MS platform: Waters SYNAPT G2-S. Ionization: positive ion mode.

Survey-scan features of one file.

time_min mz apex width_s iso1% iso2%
0.38 429.010 1.4e4 10 - -
0.38 364.835 1.4e4 8 - -
0.38 558.161 1.3e4 9 - -
0.38 638.571 1.3e4 9 - -
0.38 254.967 1.3e4 13 - -
0.38 386.276 1.3e4 19 50 -
0.38 557.170 1.3e4 7 - -
0.38 445.226 1.2e4 13 - -
0.38 172.863 1.2e4 8 - -
0.38 281.913 1.2e4 13 - -
0.38 737.230 1.2e4 10 - -
0.38 543.193 1.1e4 14 - -
0.38 534.979 1.1e4 9 - -
0.38 612.556 1.1e4 10 - -
0.38 347.187 1.1e4 14 - -
0.38 236.879 1.1e4 9 - -
0.38 291.196 1.1e4 13 - -
0.38 599.324 1.1e4 8 - -
0.38 111.969 1.1e4 14 - -
0.38 326.988 1.1e4 10 - -
0.38 152.063 1.1e4 10 - -
0.38 307.137 1.1e4 14 - -
0.38 483.113 1.1e4 6 - -
0.38 331.168 1.1e4 18 - -
0.38 426.231 1.1e4 13 - -
0.38 146.975 1.1e4 15 - -
0.38 366.209 1.0e4 14 - -
0.38 262.878 1.0e4 7 - -
0.38 102.949 1.0e4 15 - -
0.38 266.874 1.0e4 8 - -
0.38 130.966 1.0e4 14 - -
0.38 529.140 9.8e3 7 - -
0.38 236.834 9.7e3 14 - -
0.38 391.141 9.7e3 7 - -
0.38 249.887 9.5e3 9 - -
0.38 114.957 9.4e3 15 - -
0.38 667.458 9.3e3 17 - -
0.38 695.491 9.1e3 14 - -
0.38 132.983 8.8e3 14 - -
0.38 725.529 8.8e3 13 - -
0.38 385.055 8.7e3 10 - -
0.38 165.071 8.7e3 14 - -
0.38 384.219 8.7e3 15 - -
0.38 471.019 8.7e3 16 - -
0.38 411.241 8.6e3 15 - -
0.38 383.210 8.6e3 22 - -
0.38 153.070 8.6e3 14 - -
0.38 438.267 8.6e3 9 - -
0.38 515.163 8.4e3 14 - -
0.38 615.337 8.4e3 10 - -
0.38 250.894 8.3e3 10 - -
0.38 249.028 8.2e3 12 - -
0.38 155.086 8.2e3 12 - -
0.38 265.903 8.1e3 13 - -
0.38 394.810 8.1e3 5 - -
0.38 577.173 8.0e3 7 - -
0.38 378.814 7.8e3 5 - -
0.38 277.180 7.8e3 14 - -
0.38 190.873 7.7e3 6 - -
0.38 220.865 7.5e3 8 - -
0.38 277.881 7.5e3 9 - -
0.38 549.141 7.5e3 7 - -
0.38 382.205 7.4e3 10 - -
0.38 494.566 7.4e3 6 - -
0.38 410.789 7.4e3 8 - -
0.38 491.209 7.3e3 6 - -
0.38 285.243 7.2e3 18 - -
0.38 487.272 7.1e3 18 - -
0.38 95.974 7.1e3 16 - -
0.38 503.139 7.1e3 5 - -
0.38 251.885 7.0e3 6 - -
0.38 333.152 7.0e3 10 - -
0.38 323.022 7.0e3 4 - -
0.38 139.964 7.0e3 15 - -
0.38 369.060 6.9e3 10 - -
0.38 231.898 6.9e3 7 - -
0.38 603.372 6.9e3 4 - -
0.38 533.256 6.9e3 5 - -
0.38 409.131 6.6e3 10 - -
0.38 267.897 6.4e3 10 - -
0.38 74.953 6.1e3 10 - -
0.38 387.277 6.1e3 19 - -
0.38 251.180 5.9e3 13 - -
0.38 140.985 5.4e3 25 - -
0.40 419.062 1.0e6 13 19 2
0.40 433.041 3.6e5 10 21 -
0.40 297.014 3.3e5 13 12 -
0.40 417.046 2.7e5 13 20 -
0.40 415.212 8.1e4 14 29 -
0.40 315.193 8.1e4 14 20 -
0.40 415.031 5.1e4 13 22 -
0.40 437.194 4.5e4 16 29 -
0.40 447.020 3.3e4 10 31 -
0.40 449.036 3.3e4 13 23 -
0.40 458.235 3.2e4 24 - -
0.40 435.054 2.9e4 13 - -
0.40 453.167 2.8e4 17 37 -
0.40 123.056 2.7e4 13 - -
0.40 393.220 2.5e4 14 29 46
0.40 637.305 2.5e4 30 42 -
0.40 271.264 2.5e4 21 - -
0.40 429.214 2.2e4 13 - -
0.40 421.251 2.2e4 13 34 37
0.40 465.031 2.1e4 10 - -
0.40 371.075 2.1e4 13 - -
0.40 130.988 2.1e4 10 - -
0.40 373.074 1.9e4 13 - -
0.40 451.051 1.8e4 14 - -
0.40 339.000 1.7e4 10 - -
0.40 244.264 1.7e4 10 - -
0.40 139.989 1.6e4 13 - -
0.40 442.047 1.6e4 19 - -
0.40 100.957 1.5e4 10 - -
0.40 399.220 1.4e4 9 - -
0.40 454.262 1.3e4 15 44 -
0.40 239.238 1.3e4 18 - -
0.40 371.207 1.3e4 16 - -
0.40 469.002 1.2e4 16 - -
0.40 715.479 1.2e4 13 - -
0.40 288.290 1.1e4 10 - -
0.40 168.094 1.0e4 13 - -
0.40 403.214 1.0e4 14 - -
0.40 403.179 1.0e4 10 - -
0.40 530.128 9.8e3 5 - -
0.40 292.203 9.8e3 10 - -
0.40 324.973 9.6e3 10 - -
0.40 125.985 9.4e3 15 - -
0.40 377.164 9.4e3 14 - -
0.40 245.079 9.2e3 10 - -
0.40 397.205 8.9e3 14 - -
0.40 169.101 8.8e3 14 - -
0.40 659.287 8.4e3 36 - -
0.40 833.265 8.3e3 7 - -
0.40 342.983 8.2e3 10 - -
0.40 181.087 8.2e3 15 - -
0.40 245.867 8.0e3 6 - -
0.40 373.261 7.9e3 10 - -
0.40 463.015 7.8e3 10 - -
0.40 387.053 7.6e3 9 - -
0.40 859.352 7.5e3 21 - -
0.40 310.009 7.1e3 9 - -
0.40 477.249 7.0e3 6 - -
0.40 260.889 6.9e3 5 - -
0.40 505.281 6.8e3 6 - -
0.40 308.978 6.6e3 5 - -
0.40 654.332 6.3e3 35 - -
0.40 565.356 5.9e3 7 - -
0.40 639.429 5.5e3 10 - -
0.40 95.086 5.2e3 27 - -
0.41 107.050 2.3e4 14 - -
0.41 141.071 2.2e4 14 - -
0.41 149.061 1.5e4 15 - -
0.41 487.013 1.4e4 15 - -
0.41 473.033 1.2e4 16 - -
0.41 237.149 1.2e4 14 - -
0.41 475.236 9.4e3 17 - -
0.41 167.086 8.4e3 13 - -
0.41 300.297 8.2e3 36 - -
0.41 166.078 7.2e3 8 - -
0.41 251.026 6.8e3 13 - -
0.41 163.112 5.2e3 13 - -
0.43 313.274 1.6e5 18 22 -
0.43 455.023 6.1e4 17 24 -
0.43 430.203 2.1e4 15 - -
0.43 310.238 1.7e4 15 - -
0.43 372.260 1.4e4 13 48 -
0.43 476.235 4.9e3 6 - -
0.43 109.102 4.8e3 29 - -
0.45 470.998 1.6e4 19 - -
0.45 421.181 8.1e3 19 - -
0.45 272.266 5.8e3 19 - -
0.45 325.236 4.6e3 8 - -
0.47 441.044 6.8e4 19 - -
0.47 457.039 1.6e4 18 - -
0.47 503.267 1.4e4 35 - -
0.48 353.267 1.5e5 22 22 -
0.48 331.285 1.8e4 20 28 -
0.48 369.238 1.4e4 25 - -
0.48 364.274 5.6e3 11 - -
0.48 451.211 5.2e3 23 - -
0.52 341.306 2.3e5 34 23 -
0.52 449.212 9.6e3 30 - -
0.52 799.351 7.9e3 15 - -
0.52 327.224 6.5e3 16 - -
0.52 711.574 6.3e3 12 - -
0.52 327.290 5.3e3 16 - -
0.52 367.282 5.0e3 17 - -
0.54 457.018 1.6e4 22 - -
0.54 378.289 6.0e3 15 - -
0.55 359.316 5.2e4 34 - -
0.55 299.295 2.9e4 35 - -
0.55 551.632 3.3e3 11 - -
0.57 443.268 4.1e4 35 29 -
0.57 285.280 9.2e3 30 - -
0.57 799.606 8.3e3 36 - -
0.57 739.606 7.6e3 19 - -
0.57 593.425 4.0e3 11 - -
0.59 381.298 2.8e5 36 23 4
0.59 429.244 5.6e3 15 - -
0.59 379.283 3.6e3 32 - -
0.62 397.271 3.3e4 44 27 -
0.62 343.313 6.6e3 36 - -
0.62 740.609 4.0e3 10 - -
0.64 361.326 4.0e3 23 - -
0.64 365.210 3.9e3 14 - -
0.64 400.255 3.5e3 11 - -
0.67 369.186 4.3e3 25 - -
0.67 685.464 3.0e3 8 - -
0.67 412.114 2.8e3 7 - -
0.69 754.553 3.0e3 13 - -
0.71 368.203 4.0e3 19 - -
0.71 438.267 3.9e3 11 - -
0.71 516.361 3.4e3 11 - -
0.71 337.235 3.2e3 34 - -
0.72 565.390 3.2e3 21 - -
0.72 195.089 2.9e3 27 - -
0.72 325.273 2.9e3 4 - -
0.72 133.928 2.5e3 9 - -
0.74 465.374 2.8e3 11 - -
0.76 454.171 2.7e3 11 - -
0.76 344.300 2.6e3 9 - -
0.78 411.244 5.1e3 37 - -
0.78 637.409 3.5e3 6 - -
0.78 253.143 2.9e3 6 - -
0.78 159.101 2.8e3 6 - -
0.79 250.860 3.4e3 59 - -
0.79 284.155 3.1e3 10 - -
0.79 361.365 3.0e3 6 - -
0.83 648.191 3.2e3 54 - -
0.83 328.164 3.1e3 28 - -
0.83 423.199 2.5e3 14 - -
0.85 511.337 4.4e3 12 - -
0.85 385.226 3.3e3 17 - -
0.85 523.472 3.3e3 23 - -
0.85 425.373 3.0e3 21 - -
0.85 843.397 3.0e3 11 - -
0.85 277.882 2.8e3 20 - -
0.86 365.206 5.1e3 9 - -
0.86 365.191 3.4e3 25 - -
0.86 714.538 3.3e3 19 - -
0.88 359.244 3.5e3 48 - -
0.88 333.172 3.0e3 10 - -
0.88 220.864 2.9e3 10 - -
0.88 645.503 2.9e3 5 - -
0.88 258.244 2.8e3 21 - -
0.88 1078.818 2.8e3 38 - -
0.90 481.289 5.8e3 80 - -
0.90 340.172 3.7e3 26 - -
0.90 199.181 3.3e3 26 - -
0.90 141.984 2.9e3 19 - -
0.90 656.533 2.5e3 15 - -
0.91 327.224 7.1e3 30 - -
0.91 74.954 3.1e3 36 - -
0.93 539.349 4.4e3 14 - -
0.93 356.288 3.5e3 31 - -
0.93 480.426 2.8e3 11 - -
0.95 159.101 3.0e3 26 - -
0.95 673.375 3.0e3 12 - -
0.95 685.462 2.8e3 13 - -
0.95 510.892 2.6e3 9 - -
0.98 327.219 4.3e3 9 - -
0.98 342.186 3.9e3 26 - -
0.98 331.100 2.8e3 15 - -
0.98 412.115 2.5e3 14 - -
1.00 400.343 3.6e3 52 - -
1.00 114.092 2.9e3 15 - -
1.00 111.024 2.8e3 22 - -
1.02 464.373 3.4e3 12 - -
1.02 524.361 3.2e3 17 - -
1.02 403.218 3.1e3 6 - -
1.02 357.173 2.9e3 17 - -
1.02 265.903 2.9e3 22 - -
1.02 220.179 2.6e3 10 - -
1.02 468.389 2.6e3 11 - -
1.02 220.864 2.3e3 4 - -
1.03 565.346 5.0e3 14 - -
1.03 423.252 2.7e3 9 - -
1.05 403.136 2.8e3 17 - -
1.07 327.229 4.1e3 28 - -
1.07 253.143 2.5e3 33 - -
1.09 553.369 3.6e3 14 - -
1.09 453.896 3.3e3 34 - -
1.09 296.295 3.1e3 45 - -
1.09 494.566 2.9e3 41 - -
1.09 506.130 2.7e3 25 - -
1.10 409.235 3.9e3 7 - -
1.10 637.410 3.7e3 7 - -
1.10 132.978 3.3e3 23 - -
1.10 214.917 2.9e3 14 - -
1.14 353.176 3.3e3 22 - -
1.14 395.195 3.2e3 37 - -
1.14 133.929 3.0e3 45 - -
1.14 173.080 2.8e3 20 - -
1.16 365.203 6.5e3 9 - -
1.16 452.284 3.3e3 7 - -
1.16 249.887 3.2e3 32 - -
1.16 299.191 3.2e3 8 - -
1.16 261.110 2.4e3 8 - -
1.17 421.326 4.2e3 48 - -
1.17 383.313 4.0e3 10 - -
1.17 396.172 3.0e3 41 - -
1.17 313.147 2.9e3 44 - -
1.19 569.435 2.9e3 9 - -
1.19 419.374 2.8e3 32 - -
1.19 431.231 2.8e3 12 - -
1.21 360.204 4.4e3 9 - -
1.21 195.088 3.0e3 7 - -
1.21 629.349 2.7e3 7 - -
1.21 489.399 2.5e3 13 - -
1.22 583.398 3.7e3 9 - -
1.22 342.187 3.1e3 27 - -
1.22 333.173 2.7e3 19 - -
1.22 655.997 2.7e3 19 - -
1.24 99.970 3.1e3 33 - -
1.24 331.157 3.0e3 35 - -
1.24 331.178 2.3e3 8 - -
1.26 411.247 4.1e3 11 - -
1.26 220.179 3.0e3 7 - -
1.29 439.355 3.6e3 34 - -
1.29 394.224 3.5e3 20 - -
1.29 351.182 3.5e3 11 - -
1.29 250.895 2.8e3 24 - -
1.29 442.389 2.8e3 10 - -
1.29 843.400 2.7e3 8 - -
1.29 141.984 2.6e3 12 - -
1.29 423.252 2.5e3 14 - -
1.31 565.389 4.1e3 57 - -
1.31 353.177 3.1e3 16 - -
1.31 401.221 3.0e3 7 - -
1.31 379.283 3.0e3 26 - -
1.31 449.157 2.9e3 24 - -
1.31 645.507 2.9e3 17 - -
1.31 531.407 2.8e3 13 - -
1.31 173.080 2.7e3 6 - -
1.33 397.206 3.3e3 13 - -
1.33 780.593 2.6e3 11 - -
1.34 339.161 2.9e3 24 - -
1.34 548.928 2.9e3 23 - -
1.34 767.349 2.9e3 12 - -
1.34 351.252 2.8e3 23 - -
1.36 429.244 4.3e3 7 - -
1.36 343.223 3.1e3 15 - -
1.36 311.150 3.0e3 7 - -
1.36 255.105 2.8e3 46 - -
1.36 482.406 2.7e3 13 - -
1.38 517.371 2.9e3 23 - -
1.38 656.532 2.8e3 41 - -
1.38 245.139 2.7e3 14 - -
1.40 385.228 4.4e3 19 - -
1.40 409.235 3.7e3 8 - -
1.40 531.403 3.3e3 18 - -
1.40 287.890 2.9e3 55 - -
1.40 74.953 2.6e3 9 - -
1.40 363.311 2.5e3 11 - -
1.40 164.002 2.4e3 11 - -
1.41 367.214 3.2e3 22 - -
1.41 399.183 3.1e3 15 - -
1.45 439.356 3.6e3 14 - -
1.45 390.214 3.2e3 19 - -
1.45 620.161 3.0e3 48 - -
1.45 265.903 2.8e3 16 - -
1.45 340.171 2.8e3 8 - -
1.45 277.881 2.6e3 26 - -
1.45 504.133 2.4e3 9 - -
1.45 314.278 2.3e3 11 - -
1.47 637.408 3.6e3 28 - -
1.47 495.310 3.3e3 14 - -
1.47 308.900 2.8e3 28 - -
1.47 411.398 2.7e3 6 - -
1.48 220.864 3.1e3 8 - -
1.50 457.351 2.7e3 15 - -
1.50 268.101 2.5e3 10 - -
1.52 481.286 6.8e3 9 - -
1.52 428.286 3.1e3 6 - -
1.52 328.164 3.0e3 24 - -
1.52 468.390 2.5e3 20 - -
1.52 351.253 2.5e3 6 - -
1.53 423.199 3.1e3 21 - -
1.53 195.089 3.0e3 13 - -
1.53 645.507 2.9e3 9 - -
1.53 214.917 2.8e3 15 - -
1.57 401.221 3.5e3 10 - -
1.57 497.309 2.6e3 11 - -
1.57 510.893 2.3e3 8 - -
1.57 489.398 2.3e3 22 - -
1.60 395.195 3.6e3 18 - -
1.60 367.260 3.3e3 28 - -
1.60 667.990 2.8e3 12 - -
1.60 311.128 2.8e3 9 - -
1.62 516.362 3.5e3 47 - -
1.62 495.307 3.2e3 14 - -
1.62 673.377 3.1e3 31 - -
1.64 327.219 4.0e3 9 - -
1.64 383.313 3.4e3 20 - -
1.64 307.194 2.9e3 9 - -
1.64 343.223 2.8e3 15 - -
1.64 284.267 2.3e3 13 - -
1.65 539.913 3.1e3 9 - -
1.65 258.244 2.9e3 21 - -
1.65 492.862 2.8e3 15 - -
